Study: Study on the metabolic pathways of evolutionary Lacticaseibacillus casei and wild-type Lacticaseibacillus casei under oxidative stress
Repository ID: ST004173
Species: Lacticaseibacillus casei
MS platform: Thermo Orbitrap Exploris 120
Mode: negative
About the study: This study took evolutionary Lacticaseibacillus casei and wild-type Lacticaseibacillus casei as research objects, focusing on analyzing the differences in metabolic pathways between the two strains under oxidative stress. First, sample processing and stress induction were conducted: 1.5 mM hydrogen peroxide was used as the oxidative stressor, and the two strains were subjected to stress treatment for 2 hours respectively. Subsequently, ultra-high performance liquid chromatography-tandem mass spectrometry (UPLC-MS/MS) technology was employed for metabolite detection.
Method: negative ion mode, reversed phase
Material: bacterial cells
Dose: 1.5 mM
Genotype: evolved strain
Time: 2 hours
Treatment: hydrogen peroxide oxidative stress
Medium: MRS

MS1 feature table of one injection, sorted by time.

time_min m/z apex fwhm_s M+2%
0.74 102.9569 8.1e5 3 -
0.74 283.0337 8.0e5 4 -
0.74 180.9214 7.1e5 5 -
0.74 232.9446 6.2e5 1 -
0.74 147.0492 6.2e5 4 -
0.74 345.0204 5.9e5 3 -
0.74 326.1093 5.6e5 2 -
0.74 711.2203 5.1e5 4 -
0.74 229.0121 4.6e5 1 -
0.74 305.0068 4.5e5 3 -
0.74 243.0623 3.6e6 3 -
0.74 314.8959 3.4e6 3 -
0.74 126.9050 2.4e6 4 -
0.74 125.0010 1.4e6 6 -
0.74 266.0048 8.6e5 2 -
0.74 305.0644 6.3e5 5 -
0.74 302.1360 5.9e5 4 -
0.74 298.1145 5.9e5 3 -
0.74 283.0242 4.7e5 2 -
0.74 599.0247 4.4e5 2 -
0.75 232.8929 2.8e6 3 -
0.75 270.0289 1.6e6 4 -
0.75 352.8419 1.4e6 3 -
0.75 238.9007 1.2e6 2 -
0.75 330.8698 9.8e5 2 -
0.75 198.9084 7.3e5 3 -
0.75 254.9816 4.9e5 3 -
0.75 164.9476 3.5e6 3 -
0.75 336.8686 2.4e6 2 -
0.75 601.1301 1.4e6 4 -
0.75 238.8918 1.4e6 2 -
0.75 293.0185 1.2e6 3 -
0.75 438.0915 9.6e5 4 -
0.75 251.9797 5.3e5 3 -
0.75 284.9901 4.8e5 2 -
0.76 218.9052 2.7e6 4 -
0.76 426.0221 1.7e6 5 -
0.76 279.0381 1.5e6 3 -
0.76 218.9143 1.2e6 3 -
0.76 763.1850 9.4e5 4 -
0.76 263.0081 4.5e5 4 -
0.76 281.0360 4.5e5 1 -
0.76 379.0688 2.3e6 3 -
0.76 341.0287 2.2e6 6 -
0.76 369.0383 2.0e6 3 -
0.76 338.9886 1.8e6 5 -
0.76 196.9325 8.4e5 4 -
0.76 248.9785 7.6e5 7 -
0.76 291.0023 4.5e5 4 -
0.77 336.8580 2.9e6 4 -
0.77 352.8312 1.7e6 4 -
0.77 314.8863 1.4e6 3 -
0.77 446.8921 1.1e6 4 -
0.77 399.0462 7.2e5 4 -
0.77 224.0234 6.7e5 5 -
0.77 292.9142 5.3e5 3 -
0.77 82.9541 5.2e5 3 -
0.77 196.9234 2.5e6 4 -
0.77 97.9594 2.2e6 6 -
0.77 408.9454 1.7e6 1 -
0.77 341.9089 9.7e5 6 -
0.77 463.0986 9.2e5 3 -
0.77 439.8754 8.1e5 5 -
0.77 234.8803 8.0e5 4 -
0.77 330.8506 7.7e5 3 -
0.77 424.9196 7.3e5 2 -
0.77 365.0532 5.6e5 3 -
0.78 314.8769 1.7e6 4 -
0.78 430.9169 1.6e6 3 -
0.78 328.9402 7.1e5 4 -
0.78 259.0071 6.1e5 6 -
0.78 544.8706 4.6e5 2 -
0.78 217.9086 4.5e5 4 -
0.78 215.0261 4.5e5 3 -
0.78 310.9789 2.5e6 6 -
0.78 130.9986 1.1e6 4 -
0.78 378.0718 8.4e5 5 -
0.78 391.0320 6.6e5 4 -
0.78 450.8097 5.9e5 1 -
0.78 460.0178 5.7e5 4 -
0.78 195.9267 5.3e5 4 -
0.78 79.9574 5.2e5 6 -
0.79 174.0126 9.0e5 6 -
0.79 174.0408 7.7e5 4 -
0.79 528.8955 6.0e5 3 -
0.79 406.0656 5.9e5 5 -
0.79 524.9787 5.8e5 4 -
0.79 279.9079 5.1e5 5 -
0.79 89.0262 4.8e5 2 -
0.79 435.9582 2.3e6 5 -
0.79 96.9642 2.2e6 7 -
0.79 341.8973 1.5e6 5 -
0.79 540.9495 9.1e5 4 -
0.79 332.9507 7.4e5 7 -
0.79 503.0044 7.3e5 3 -
0.79 533.9287 7.1e5 4 -
0.79 406.0319 6.9e5 4 -
0.79 210.9920 6.4e5 4 -
0.80 242.0143 5.6e5 3 -
0.80 346.8133 5.1e5 3 -
